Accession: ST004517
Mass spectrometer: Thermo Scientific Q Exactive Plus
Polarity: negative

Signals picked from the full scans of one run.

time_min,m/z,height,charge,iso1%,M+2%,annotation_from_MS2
11.77,490.2812,1.5e6,1,31,-,
11.77,506.3488,1.3e6,1,31,9,
11.77,468.2603,1.1e6,1,21,-,
11.79,451.2703,4.9e7,1,27,4,C25H39O7-
11.79,427.2160,1.3e6,1,23,-,
11.79,325.2023,1.2e6,1,19,-,
11.80,146.9661,1.2e6,-,-,-,
11.81,556.3315,4.0e6,1,33,6,
11.85,449.2549,1.2e6,1,25,-,C25H37O7-
11.98,471.2423,1.4e8,1,28,3,
11.98,493.2244,1.8e6,1,32,4,
11.99,879.5808,1.9e6,1,49,-,
12.00,453.2860,1.8e7,1,28,5,
12.00,187.8612,1.4e6,1,3,62,
12.05,520.3283,1.5e6,1,32,-,
12.06,407.2805,1.2e6,1,26,-,
12.07,286.2390,1.6e6,1,17,-,C16H32NO3-
12.09,483.3330,9.2e6,1,30,5,
12.09,112.9857,1.9e6,1,2,-,
12.09,190.9287,1.4e6,-,-,-,
12.09,116.9286,1.2e6,-,-,-,
12.16,112.9856,1.8e6,-,-,-,
12.18,515.3050,5.2e6,1,30,4,
12.18,465.3219,2.4e6,1,31,-,
12.18,437.2910,8.4e6,1,28,4,C25H41O6-
12.18,391.2854,1.9e6,1,25,-,
12.18,146.9661,1.5e6,-,-,-,
12.20,497.3484,1.5e6,-,-,-,
12.20,799.5960,1.3e6,1,60,-,
12.21,451.2703,2.3e6,1,37,-,
12.21,405.2644,2.3e6,1,25,49,
12.21,379.0763,1.2e6,-,-,-,
12.22,815.5909,3.7e8,1,53,16,
12.22,453.2856,3.1e8,1,28,5,
12.22,407.2799,2.0e8,1,25,4,
12.22,90.6209,2.3e7,-,-,-,
12.22,470.2757,1.3e7,1,25,4,
12.22,813.5757,7.4e6,1,50,-,
12.22,837.5980,4.4e6,1,52,12,
12.22,492.2967,3.8e6,1,29,6,
12.22,90.8439,3.5e6,-,-,-,
12.22,443.2570,3.4e6,1,31,34,
12.22,116.9285,2.3e6,-,-,-,
12.24,861.5688,2.6e6,1,51,22,
12.25,453.2329,9.5e6,1,26,3,
12.26,448.3070,1.2e6,1,26,-,C26H42NO5-
12.27,475.2677,2.0e6,1,32,7,C25H40NaO7-
12.29,371.0772,8.5e6,1,20,3,
12.29,360.2757,3.1e6,1,22,-,
12.30,315.2541,1.1e6,1,21,-,
12.31,437.2908,1.8e8,1,28,5,
12.31,783.6007,3.4e7,1,54,15,
12.31,391.2850,2.0e7,1,27,4,
12.31,799.5961,1.3e7,1,54,16,
12.31,116.9285,2.4e6,-,-,-,
12.31,476.3017,1.6e6,1,34,8,C27H42NO6-
12.31,805.5834,1.2e6,1,48,-,
12.33,459.2728,2.0e6,1,27,-,
12.33,231.9317,1.7e6,-,-,-,
12.34,549.1039,1.4e7,1,32,7,
12.34,360.2757,3.5e6,1,21,-,
12.35,146.9660,2.0e6,-,-,-,
12.38,515.3048,7.2e6,1,29,2,
12.39,593.1301,1.4e7,1,34,8,
12.39,293.1760,2.1e6,1,17,-,
12.40,591.3190,2.6e6,1,37,8,C33H43N4O6-
12.41,267.1240,5.2e6,1,14,1,C14H19O5-
12.41,497.3486,4.1e6,1,31,6,
12.43,683.1617,2.8e6,1,36,10,
12.43,112.9856,2.0e6,-,-,-,
12.43,443.0887,1.2e6,1,15,-,
12.46,279.1092,1.4e6,1,8,7,
12.49,459.2026,2.5e6,1,27,5,
12.51,362.2915,2.3e6,1,21,-,
12.53,435.2753,4.5e6,1,28,-,
12.53,389.2698,1.2e6,1,26,-,
12.57,465.3220,2.1e6,1,31,-,
12.58,507.1013,1.2e6,1,15,-,
12.58,459.2730,1.2e6,1,30,-,C25H40NaO6-
12.58,443.0885,1.1e6,1,15,-,
12.59,242.1763,5.2e7,1,14,1,
12.59,437.2908,2.6e7,1,27,5,
12.59,391.2851,3.1e6,1,28,-,
12.59,634.4686,2.7e6,1,44,-,
12.59,783.6004,2.1e6,1,51,-,
12.59,485.3597,1.1e6,1,25,-,
12.61,435.2751,2.1e7,1,28,-,
12.61,632.4531,3.3e6,-,-,-,
12.61,389.2695,2.8e6,1,25,-,
12.61,310.1638,1.6e6,1,20,2,
12.61,779.5695,1.1e6,1,50,-,
12.62,455.2473,3.8e6,1,25,12,
12.63,112.9856,2.1e6,-,-,-,
12.67,239.1292,3.4e6,1,13,-,C13H19O4-
12.67,424.2474,1.9e6,1,20,3,
12.72,459.2023,3.1e6,1,29,-,
12.72,507.1010,2.0e6,1,19,-,
12.73,346.2962,2.5e8,1,21,2,
12.73,647.5942,3.0e6,1,39,8,
12.74,948.9292,3.5e6,1,59,20,
